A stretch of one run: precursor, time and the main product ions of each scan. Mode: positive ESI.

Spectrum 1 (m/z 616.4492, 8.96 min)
101.0577 241, 111.0421 284, 129.0528 374, 201.1114 289
255.1943 545, 327.2504 943, 328.2574 199, 329.1581 332
345.2617 266, 455.2994 260, 473.3091 757, 474.3111 181
599.4474 999, 600.4507 335

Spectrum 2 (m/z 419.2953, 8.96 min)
121.0254 63, 127.1455 167, 128.1505 39, 149.0216 999
150.0255 109, 167.0325 60, 171.1386 38, 255.1930 84
256.1955 41, 274.2041 48, 275.1599 103, 293.1710 45
400.3421 60, 401.2071 64

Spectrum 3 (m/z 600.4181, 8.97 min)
133.0631 533, 161.0578 490, 177.0890 307, 179.0686 236
189.0533 344, 225.0722 869, 255.1943 398, 281.1364 448
299.1469 999, 327.2512 721, 337.2031 246, 338.1962 223
339.1940 262, 411.2712 798

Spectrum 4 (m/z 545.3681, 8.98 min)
148.1181 77, 175.1186 77, 185.1130 999, 186.1135 177
232.9938 80, 253.2084 146, 265.0789 613, 266.0868 132
296.2524 80, 337.0852 101, 405.2349 275, 477.3212 146
485.3695 87, 527.3929 122

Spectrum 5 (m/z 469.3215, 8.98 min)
157.0045 21, 175.0143 999, 176.0153 34, 193.0255 55
315.1690 235, 316.1754 41, 455.3269 107

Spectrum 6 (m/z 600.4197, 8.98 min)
101.0570 219, 129.0534 275, 161.0580 235, 179.0706 203
201.1105 327, 225.0738 999, 255.1937 259, 264.1218 212
281.1364 280, 299.1472 207, 327.2505 866, 328.2553 345
411.2728 916, 412.2751 212

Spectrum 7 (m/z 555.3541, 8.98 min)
105.0311 146, 112.0891 34, 123.0400 42, 141.1133 53
175.9563 42, 177.0898 999, 177.1175 31, 178.0956 197
225.0420 34, 332.1392 35, 365.1393 35, 455.3286 39
522.4189 35, 541.4106 33

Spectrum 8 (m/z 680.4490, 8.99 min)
261.1086 298, 262.1129 129, 307.1097 89, 327.0750 480
328.0849 105, 365.1344 400, 383.1383 549, 439.2001 437
440.2059 146, 495.2659 225, 607.3935 80, 663.4524 999
664.4548 592, 665.4534 96

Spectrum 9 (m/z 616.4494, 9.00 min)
101.0586 153, 111.0426 189, 129.0535 348, 201.1108 331
255.1935 695, 327.2508 999, 328.2539 225, 329.1573 584
345.2618 198, 455.2997 262, 473.3087 613, 474.3108 209
599.4495 786, 600.4532 250

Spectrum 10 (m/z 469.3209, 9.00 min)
175.0143 999, 176.0193 30, 193.0232 81, 315.1710 159
329.1860 27, 455.3276 104

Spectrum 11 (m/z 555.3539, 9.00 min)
99.0424 29, 105.0319 147, 123.0407 28, 141.0519 33
141.1110 49, 153.0313 29, 177.0890 999, 178.0934 186
179.0928 32, 225.0390 28, 271.2264 28, 415.1031 29
523.4174 29, 535.4548 43

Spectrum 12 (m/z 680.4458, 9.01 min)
261.1079 398, 262.1130 153, 327.0738 433, 329.0873 94
337.1054 265, 338.1054 86, 365.1340 470, 383.1391 517
384.1412 149, 439.2030 567, 440.2035 201, 495.2668 136
663.4526 999, 664.4568 469

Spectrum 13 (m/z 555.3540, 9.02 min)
97.0992 30, 102.1250 32, 105.0323 282, 112.0914 29
123.0404 101, 124.0477 33, 177.0898 999, 178.0955 81
243.0962 33, 246.9473 32, 428.7471 30, 509.4051 32
522.4422 30, 523.4028 32

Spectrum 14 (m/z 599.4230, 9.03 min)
101.0572 193, 111.0426 239, 129.0535 655, 177.0901 476
201.1105 336, 255.1927 999, 264.1207 311, 282.1320 267
311.1457 162, 327.2497 845, 328.2541 206, 338.1944 506
455.3021 165, 473.3123 217

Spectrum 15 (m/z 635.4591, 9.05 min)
115.1105 558, 117.0888 707, 173.1490 813, 289.2302 388
298.7383 255, 337.1062 250, 441.2905 500, 626.9759 808
627.4741 999, 627.9758 276, 628.4807 329, 629.4504 314
629.9515 244, 633.4365 276

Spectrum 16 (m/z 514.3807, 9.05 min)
107.0484 118, 109.0640 203, 175.0141 999, 176.0152 123
177.0904 224, 181.0478 324, 199.0584 365, 255.1215 876
256.1270 125, 315.1708 381, 329.1818 116, 469.3436 217
470.3495 184, 477.3098 181

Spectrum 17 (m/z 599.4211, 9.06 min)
111.0429 348, 129.0531 444, 163.1297 163, 177.0890 279
201.1100 259, 255.1943 910, 273.2003 137, 327.2509 999
328.2548 230, 329.1598 144, 411.2675 151, 456.3038 142
473.3035 250, 474.3156 135

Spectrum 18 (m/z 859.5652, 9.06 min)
149.0269 29, 298.7385 27, 337.1073 40, 365.1353 39
366.1378 31, 420.3189 51, 421.3257 26, 436.3481 26
441.2958 999, 442.3001 274, 443.3027 51, 519.3650 181
520.3647 37, 857.1481 25

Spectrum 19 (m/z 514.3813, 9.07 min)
109.0629 235, 153.0501 122, 175.0141 883, 176.0157 117
177.0875 250, 181.0478 596, 193.0236 108, 199.0587 758
255.1213 999, 256.1235 174, 311.1834 151, 315.1700 249
367.2434 149, 469.3417 257

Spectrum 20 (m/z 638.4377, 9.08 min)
115.1104 82, 117.0894 178, 173.1519 262, 174.1541 60
231.1916 75, 233.1714 101, 625.4694 60, 626.9738 183
627.4755 170, 627.9775 69, 629.4493 75, 635.4859 999
635.9902 957, 636.4897 603

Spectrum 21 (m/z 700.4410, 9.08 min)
105.0313 558, 163.0746 543, 201.1401 426, 219.1314 426
233.0778 999, 246.1465 543, 253.7957 485, 256.1369 808
320.1437 529, 322.1540 896, 337.0962 543, 395.2283 808
396.2360 485, 416.1998 676

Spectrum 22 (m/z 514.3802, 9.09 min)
175.0137 999, 176.0176 180, 177.0906 123, 181.0481 162
193.0261 187, 199.0582 290, 255.1197 427, 256.1235 137
315.1713 187, 316.1729 96, 329.1829 167, 330.1843 153
469.3444 299, 470.3464 103

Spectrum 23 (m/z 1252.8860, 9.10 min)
99.0800 328, 115.1129 629, 117.0895 671, 173.1514 999
174.1571 315, 231.1675 328, 255.1530 383, 318.2047 342
320.9307 315, 520.3127 356, 621.4335 411, 640.9445 356
700.4817 465, 1235.9111 411

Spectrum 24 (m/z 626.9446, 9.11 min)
115.1108 208, 117.0898 317, 173.1516 831, 175.1302 303
231.1949 234, 233.1740 257, 269.7176 194, 272.1938 163
289.2358 168, 301.2148 240, 341.2673 303, 405.3176 205
623.4387 999, 624.4423 417

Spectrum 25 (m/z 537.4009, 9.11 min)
98.9839 182, 121.0975 112, 145.1175 219, 243.0978 999
284.2915 121, 383.2556 882, 384.2519 135, 397.2710 397
398.2732 210, 399.2693 163, 493.3281 187, 493.4066 210
523.4120 196, 535.3932 205

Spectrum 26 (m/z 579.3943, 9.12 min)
173.1511 468, 177.0932 300, 242.2256 210, 252.1892 189
255.2637 217, 301.2125 203, 313.3113 482, 340.3274 203
441.2901 245, 492.3332 307, 537.4240 447, 544.5059 273
559.4478 224, 577.3643 999

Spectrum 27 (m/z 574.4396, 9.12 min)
101.0573 144, 111.0428 128, 177.0903 261, 201.1098 158
273.1662 139, 337.0928 108, 339.3239 999, 340.3272 372
357.3383 108, 365.1345 92, 491.3299 92, 539.4244 103
540.4360 97, 557.5543 94

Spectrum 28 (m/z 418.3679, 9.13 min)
145.1211 25, 149.0204 105, 163.1299 22, 240.2407 23
283.2618 999, 284.2642 158, 285.2679 21, 337.1003 24
401.3590 31

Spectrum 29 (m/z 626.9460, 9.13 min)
115.1105 461, 117.0899 196, 173.1515 734, 174.1552 199
231.1932 520, 233.1729 271, 243.1765 321, 269.7169 364
270.2182 202, 298.7386 398, 341.2638 398, 613.4668 227
623.4384 999, 624.4420 498

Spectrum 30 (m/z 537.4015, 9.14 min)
98.9821 204, 125.0000 209, 145.1187 184, 177.0899 362
221.1533 204, 243.0974 943, 337.1098 209, 383.2545 999
384.2572 372, 397.2697 953, 398.2712 168, 493.3375 189
524.4072 158, 535.5521 178

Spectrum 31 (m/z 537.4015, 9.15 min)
98.9825 185, 101.0968 197, 105.0330 257, 106.0352 197
145.1210 580, 177.0897 981, 178.0902 233, 243.0974 999
284.2959 179, 337.0983 233, 383.2520 640, 384.2518 161
397.2675 479, 493.3265 245

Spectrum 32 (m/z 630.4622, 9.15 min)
111.0416 169, 115.1099 211, 173.1526 395, 185.1298 251
214.1547 306, 231.1931 239, 233.1703 278, 255.1917 271
289.2344 174, 341.2657 999, 342.2685 231, 487.3225 293
613.4637 765, 614.4668 249

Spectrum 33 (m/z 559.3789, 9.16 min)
123.0766 250, 177.1079 333, 185.1131 999, 247.0719 333
255.2353 250, 265.0783 780, 269.2424 250, 270.2492 239
305.2072 250, 319.1094 291, 365.1400 344, 405.2285 302
466.3267 250, 522.4250 250

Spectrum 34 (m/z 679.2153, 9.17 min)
177.0917 72, 191.1834 63, 211.0838 67, 241.2011 94
269.2428 78, 279.1338 78, 283.2620 102, 337.1008 588
338.1026 133, 359.7536 67, 365.1339 999, 366.1359 296
367.1359 115, 676.6019 100

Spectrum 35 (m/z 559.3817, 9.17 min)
121.0669 297, 141.1111 311, 178.0948 391, 185.1138 500
239.1245 324, 255.2273 418, 261.1051 445, 265.0849 999
269.2413 337, 281.2410 526, 309.2780 364, 365.1378 661
365.1966 351, 405.3306 311

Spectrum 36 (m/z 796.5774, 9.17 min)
117.0903 145, 175.0095 145, 227.1980 999, 228.2040 209
255.1954 291, 327.2521 302, 365.1345 738, 366.1404 287
367.1434 130, 401.2152 175, 450.3676 209, 473.3172 145
655.4024 212, 673.4157 138

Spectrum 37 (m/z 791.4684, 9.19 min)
309.2771 69, 310.2789 30, 365.1349 960, 366.1401 193
367.1409 54, 449.3602 999, 450.0933 28, 450.3623 332
451.3697 42, 788.5741 31, 788.6879 32, 789.6264 37

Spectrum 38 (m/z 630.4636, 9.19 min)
101.0586 87, 111.0433 111, 129.0536 197, 173.1534 154
215.1248 108, 255.1937 130, 341.2685 999, 342.2724 215
359.2802 104, 449.3596 104, 469.3178 116, 487.3288 166
613.4685 460, 614.4700 153

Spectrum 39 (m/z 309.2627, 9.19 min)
93.0673 558, 95.0834 764, 109.1018 558, 111.1150 793
144.1101 558, 150.1410 558, 151.1097 999, 187.1098 646
213.1867 676, 233.0037 646, 245.9866 734, 247.2448 617
275.2136 617, 307.1545 705

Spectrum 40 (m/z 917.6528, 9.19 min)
173.1527 27, 175.0157 54, 309.2787 45, 310.2825 34
337.1021 44, 427.3810 38, 428.3877 28, 449.3593 999
450.3650 248, 451.3658 67, 470.3468 31, 493.3862 27
915.2048 41, 915.6966 40

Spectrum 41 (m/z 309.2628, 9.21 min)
97.1006 827, 109.1005 861, 111.1170 758, 142.1122 723
155.1443 895, 163.1486 999, 179.1943 827, 184.8836 723
190.8678 723, 226.2193 793, 249.1491 723, 254.8870 758
307.0519 758, 307.1536 861

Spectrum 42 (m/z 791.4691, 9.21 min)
163.0752 42, 164.0779 40, 309.2781 22, 337.1006 46
343.1531 27, 365.1353 999, 366.1393 223, 367.1393 44
428.3800 43, 449.3593 999, 450.3632 361, 451.3634 72
788.5636 23, 789.5969 27

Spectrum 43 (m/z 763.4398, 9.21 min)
149.0560 40, 283.2595 39, 309.2717 48, 337.1027 427
338.1060 149, 340.1008 40, 365.1333 39, 366.1403 43
449.3593 999, 450.3625 285, 618.5084 45, 761.0999 39
761.5216 53, 761.5947 41

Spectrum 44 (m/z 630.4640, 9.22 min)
111.0422 125, 129.0544 131, 215.1270 67, 255.1917 84
327.2559 46, 341.2675 999, 342.2707 213, 343.1765 52
469.3156 59, 470.3172 52, 487.3234 147, 613.4659 403
614.4664 186, 615.4714 62

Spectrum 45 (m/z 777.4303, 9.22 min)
105.0310 383, 173.1513 264, 177.0906 550, 327.1188 295
365.1384 317, 375.1115 229, 377.1935 326, 378.1993 211
379.2014 251, 399.1766 260, 400.1804 233, 417.1881 999
418.1912 255, 497.1507 189

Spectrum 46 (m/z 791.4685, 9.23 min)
163.0731 146, 214.1511 84, 309.2743 100, 327.7700 84
337.1045 221, 365.1338 740, 366.1337 165, 392.9860 84
449.3584 999, 450.3648 230, 451.3697 100, 766.0322 81
788.5521 152, 789.5792 128

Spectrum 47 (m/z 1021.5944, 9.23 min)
133.0969 391, 141.1254 405, 153.0316 420, 215.1444 434
365.1305 594, 495.2862 507, 635.4531 449, 636.4426 405
695.4033 594, 749.4410 478, 750.4572 449, 895.4917 999
1017.6844 579, 1019.6744 449

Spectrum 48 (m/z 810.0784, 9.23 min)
115.1101 132, 117.0889 106, 173.1515 182, 175.1313 70
177.0903 83, 231.1946 107, 283.2620 214, 337.1058 67
338.1053 102, 365.1353 999, 366.1383 289, 367.1411 57
807.5239 73, 808.5281 86

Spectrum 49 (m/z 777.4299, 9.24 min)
105.0307 228, 111.0420 301, 175.0137 228, 177.0879 495
337.0922 258, 365.1327 250, 377.1948 478, 378.1953 375
399.1765 457, 417.1855 999, 418.1875 357, 497.1469 362
635.4376 306, 637.3007 301

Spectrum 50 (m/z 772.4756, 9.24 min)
105.0320 466, 111.0421 164, 177.0885 536, 337.1014 406
338.1056 157, 365.1318 147, 377.1942 999, 378.1970 354
399.1744 132, 417.1833 177, 635.4544 137, 755.4829 553
756.4983 254, 757.4820 167

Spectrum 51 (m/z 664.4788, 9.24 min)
115.1088 280, 117.0890 420, 173.1524 331, 231.1935 286
233.1747 388, 269.2450 280, 365.1339 999, 655.9911 484
657.0029 293, 657.1597 274, 657.9857 261, 658.9688 299
661.9133 274, 662.5042 261

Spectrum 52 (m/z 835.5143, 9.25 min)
107.9643 282, 337.1016 333, 365.1352 999, 366.1375 467
371.2316 256, 509.3150 269, 563.3533 480, 709.4095 826
710.4092 602, 812.5991 199, 831.5991 205, 832.6265 256
833.5168 333, 833.6168 390

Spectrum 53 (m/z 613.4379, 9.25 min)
111.0430 106, 111.0831 95, 129.0508 163, 215.1258 192
255.1971 109, 283.2579 80, 309.2743 151, 341.2663 999
342.2729 180, 343.1732 133, 449.3593 92, 455.3116 103
571.4032 98, 611.9181 95

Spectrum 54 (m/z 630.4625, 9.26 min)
101.0581 46, 111.0426 46, 129.0535 69, 215.1256 137
255.1930 158, 341.2673 999, 342.2710 213, 343.1746 88
343.2750 41, 359.2775 62, 469.3144 86, 487.3233 155
613.4651 277, 614.4681 158

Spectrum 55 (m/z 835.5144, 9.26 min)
129.0493 219, 337.1034 176, 365.1325 411, 369.1523 198
449.3590 427, 495.2917 400, 509.3073 422, 563.3568 353
709.4119 999, 710.4136 438, 711.4268 182, 831.5981 342
832.6033 230, 833.5376 267

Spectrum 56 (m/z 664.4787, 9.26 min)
115.1106 272, 117.0898 175, 173.1512 686, 231.1911 158
233.1735 286, 269.2442 232, 337.1010 215, 365.1348 999
366.1362 151, 655.9955 615, 656.4969 592, 656.9932 242
660.5939 158, 662.5143 178

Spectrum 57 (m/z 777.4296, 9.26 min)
105.0326 342, 175.0121 337, 177.0903 260, 193.0222 218
327.1199 260, 375.1217 218, 377.1953 256, 378.1998 487
399.1782 692, 400.1776 252, 417.1852 999, 418.1877 521
497.1518 269, 635.4476 260

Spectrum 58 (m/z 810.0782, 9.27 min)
115.1087 171, 117.0891 182, 164.0744 83, 173.1517 362
231.1933 173, 233.1686 152, 283.2591 257, 338.1059 83
365.1350 999, 366.1386 231, 381.1057 90, 801.6078 83
807.5847 148, 808.5536 86

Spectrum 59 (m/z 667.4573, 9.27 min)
115.1108 56, 117.0898 60, 173.1515 182, 233.1715 35
298.7385 58, 445.3169 40, 655.9957 104, 656.4935 123
656.9938 57, 658.4763 43, 658.9717 55, 664.5109 999
665.0118 619, 665.5103 269

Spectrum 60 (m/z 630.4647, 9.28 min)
101.0592 59, 111.0429 72, 129.0543 97, 215.1261 110
255.1942 128, 341.2681 999, 342.2715 239, 343.1740 40
359.2772 57, 469.3151 87, 470.3178 38, 487.3247 129
613.4685 353, 614.4695 128

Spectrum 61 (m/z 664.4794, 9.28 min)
115.1104 761, 117.0888 523, 173.1524 694, 175.1319 165
231.1902 329, 233.1719 279, 289.2375 170, 298.7376 173
365.1346 538, 655.9962 999, 656.4977 864, 656.9971 176
659.4705 276, 662.4522 176

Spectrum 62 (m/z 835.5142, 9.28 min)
129.0546 289, 215.1242 302, 231.1909 276, 365.1347 342
495.2916 532, 509.3101 532, 563.3525 677, 564.3586 250
709.4097 999, 710.4125 598, 711.4177 263, 831.6114 269
832.6218 466, 833.5323 493

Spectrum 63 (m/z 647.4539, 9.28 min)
159.1343 115, 215.1621 119, 229.1442 115, 253.2160 275
255.2294 257, 296.2374 128, 311.3133 147, 333.1627 115
337.1046 999, 338.2808 119, 355.2395 115, 505.3307 151
628.5555 142, 644.5811 339

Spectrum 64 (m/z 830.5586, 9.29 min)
111.0428 999, 129.0537 538, 201.1130 349, 215.1232 461
255.1927 398, 327.2546 510, 341.2647 873, 365.1329 377
415.2353 405, 687.4331 496, 709.4144 566, 813.5700 664
827.6619 531, 828.6368 405

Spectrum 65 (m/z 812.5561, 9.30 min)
115.1106 154, 117.0904 91, 129.0520 49, 173.1515 111
175.0114 40, 175.1311 86, 231.1965 83, 232.1971 39
269.7232 42, 365.1333 424, 366.1370 79, 809.6159 781
810.1185 999, 810.6192 566

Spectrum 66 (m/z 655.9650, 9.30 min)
115.1085 235, 173.1514 999, 231.1938 602, 233.1744 309
269.7214 439, 289.2378 392, 290.2287 262, 337.1041 267
338.1069 350, 356.7758 277, 379.2471 256, 401.2314 251
652.4271 398, 653.4250 461

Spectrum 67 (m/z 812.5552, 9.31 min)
115.1095 155, 117.0888 94, 173.1513 187, 175.1286 69
231.1938 64, 283.2635 42, 337.1049 56, 341.2660 59
365.1360 298, 366.1399 62, 541.3724 45, 809.6150 999
810.1184 859, 810.6218 470

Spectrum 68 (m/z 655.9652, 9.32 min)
115.1112 488, 117.0892 503, 173.1537 977, 175.1323 452
231.1959 999, 233.1707 693, 269.7197 445, 270.2198 547
289.2343 824, 298.7373 576, 299.2377 467, 301.2196 941
401.2329 467, 652.4241 482

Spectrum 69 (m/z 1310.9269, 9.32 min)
115.1095 367, 117.0871 367, 149.0588 367, 161.1370 353
173.1504 676, 174.1563 353, 231.1966 353, 455.3810 382
537.2199 397, 635.4451 456, 647.4899 999, 997.6765 382
998.6971 411, 1308.9689 456

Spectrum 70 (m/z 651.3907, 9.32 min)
115.1133 156, 261.1118 75, 337.1018 999, 338.1037 170
339.1111 147, 365.1312 81, 455.3182 139, 647.4788 195
647.5389 97, 648.4894 97, 648.5615 78, 649.4695 287
649.5381 434, 649.8279 89

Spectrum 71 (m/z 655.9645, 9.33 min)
115.1087 277, 117.0893 273, 141.1122 186, 173.1527 999
231.1950 451, 233.1741 184, 269.7198 567, 272.1951 211
289.2359 188, 298.7385 275, 301.2167 250, 327.7616 360
337.1041 188, 338.1082 273

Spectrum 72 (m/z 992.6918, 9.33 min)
93.0683 139, 107.0849 146, 121.1002 209, 147.1132 163
277.2140 382, 278.2170 139, 295.2238 577, 296.2295 196
335.2184 634, 351.2524 163, 375.2542 143, 628.4626 153
685.4643 999, 686.4689 143

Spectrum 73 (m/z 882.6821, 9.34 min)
145.1199 242, 146.1262 105, 217.1772 240, 243.0995 88
289.2348 356, 290.2396 184, 361.2932 156, 365.1345 999
366.1378 408, 433.3304 130, 505.4082 135, 578.4697 79
814.5687 121, 865.6993 149

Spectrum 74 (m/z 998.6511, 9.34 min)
283.2639 73, 295.2245 165, 305.2033 81, 306.2161 73
335.2168 673, 336.2201 323, 375.2466 163, 557.3345 81
685.4659 999, 686.4688 422, 687.4700 187, 993.7458 154
994.7457 271, 995.7564 198

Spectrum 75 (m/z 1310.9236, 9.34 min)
101.0590 381, 115.1094 603, 116.1158 381, 117.0905 761
173.1517 651, 174.1207 444, 429.8763 460, 455.3041 761
636.5212 397, 835.5668 571, 837.5643 476, 879.7577 460
997.6976 999, 1222.7523 508

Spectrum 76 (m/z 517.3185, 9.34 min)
105.0327 62, 141.0050 59, 177.0893 436, 233.1278 57
251.0461 280, 269.1094 57, 290.8349 57, 311.2955 57
362.9059 62, 377.1859 999, 378.1862 304, 395.1941 73
477.3068 145, 515.3604 62

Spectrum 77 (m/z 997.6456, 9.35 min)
96.0910 216, 107.9645 228, 277.2137 314, 283.2544 216
295.2226 247, 335.2149 690, 341.2745 240, 369.2641 203
685.4634 999, 686.4727 469, 992.7532 308, 993.7471 709
994.7476 457, 995.7498 203

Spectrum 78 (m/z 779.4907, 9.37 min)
111.0457 344, 173.1498 422, 255.1490 336, 255.2361 319
261.1076 922, 262.1153 371, 337.1029 543, 340.3276 457
365.1351 534, 402.2267 319, 417.1831 371, 441.2056 344
669.9733 483, 777.4697 999

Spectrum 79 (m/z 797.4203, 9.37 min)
214.1539 41, 231.1072 45, 231.1928 69, 233.1761 48
269.7206 72, 298.7378 92, 331.7121 51, 337.1082 45
365.1339 999, 366.1385 330, 722.5679 55, 793.4616 61
795.4871 71, 795.5958 63

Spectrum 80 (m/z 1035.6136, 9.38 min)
111.0419 871, 335.2148 564, 341.2744 548, 635.4511 484
695.4003 532, 763.4609 564, 909.5200 999, 910.5325 983
1031.7305 580, 1032.7152 500, 1032.7974 596, 1033.5885 902
1033.6566 741, 1033.6774 693

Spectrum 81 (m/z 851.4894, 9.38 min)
173.1547 205, 284.2717 205, 337.1036 999, 338.1070 287
365.1367 663, 366.1281 213, 382.3229 229, 436.8247 221
452.8380 246, 565.5496 246, 636.4453 237, 847.5227 295
849.5647 262, 849.7000 287

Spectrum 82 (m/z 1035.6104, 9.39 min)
335.2173 481, 341.2713 348, 365.1207 281, 563.3568 281
564.3492 289, 584.2787 252, 709.4056 296, 763.4548 999
909.5143 673, 910.5263 444, 1030.6917 333, 1032.6370 266
1032.8087 244, 1033.6505 510

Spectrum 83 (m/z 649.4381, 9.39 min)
173.1514 131, 255.2262 146, 281.2418 113, 297.0912 149
307.2115 117, 309.1610 109, 313.2727 139, 337.1022 999
338.1076 255, 356.2859 117, 365.1328 139, 593.5209 109
647.4732 164, 647.5627 157

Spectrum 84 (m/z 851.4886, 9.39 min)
173.1538 330, 225.8781 226, 252.2745 243, 283.2629 434
337.1049 999, 338.1123 400, 347.1095 217, 365.1292 304
409.3754 217, 541.8646 252, 633.4276 252, 848.7230 330
849.5574 504, 849.7363 261

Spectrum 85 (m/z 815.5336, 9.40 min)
115.1099 54, 173.1521 96, 174.1539 52, 323.1132 56
327.2508 53, 341.2657 87, 365.1338 329, 366.1385 137
367.1402 47, 811.6271 48, 812.0936 713, 812.5917 999
813.0977 650, 813.5957 270

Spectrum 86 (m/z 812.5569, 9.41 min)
115.1094 77, 117.0895 91, 173.1524 201, 175.1306 47
231.1927 46, 233.1718 37, 323.1118 44, 365.1340 672
366.1377 137, 429.2824 47, 801.6097 51, 809.6131 999
810.1168 948, 810.6180 457

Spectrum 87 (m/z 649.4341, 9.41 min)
107.9632 61, 115.1108 100, 157.0939 75, 164.1487 72
173.1521 100, 185.1167 61, 202.1874 72, 261.1078 84
269.2523 61, 337.1022 999, 338.1055 200, 339.1021 68
341.2709 114, 463.3821 61

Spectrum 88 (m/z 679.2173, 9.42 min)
233.0778 50, 241.1145 39, 283.2573 39, 337.1024 525
338.1060 137, 365.1323 999, 366.1348 282, 367.1310 34
546.3579 31, 675.4892 38, 676.5268 33, 676.5992 37
677.4615 38, 677.5618 39

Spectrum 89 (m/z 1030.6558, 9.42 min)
111.0440 748, 129.0537 811, 183.0972 295, 197.1169 264
201.1089 446, 327.2528 459, 341.2657 584, 365.1302 553
563.3415 264, 695.4059 339, 709.4140 364, 763.4608 427
909.5195 999, 1013.6854 339

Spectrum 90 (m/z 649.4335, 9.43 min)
214.1532 82, 237.1481 79, 261.1049 114, 298.7326 88
307.1449 65, 309.2859 62, 337.1014 999, 338.1052 133
342.2512 62, 356.2797 62, 628.4838 94, 630.3843 65
646.5854 71, 646.6360 68

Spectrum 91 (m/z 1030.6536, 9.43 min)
111.0424 365, 129.0539 598, 201.1099 452, 341.2650 284
365.1363 452, 563.3508 226, 695.3953 343, 709.4166 357
763.4601 394, 835.5735 284, 909.5209 999, 1013.6796 284
1027.5785 299, 1028.7128 328

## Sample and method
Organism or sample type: Homo sapiens
Instrument: maXis
Run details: material: skin swab
Data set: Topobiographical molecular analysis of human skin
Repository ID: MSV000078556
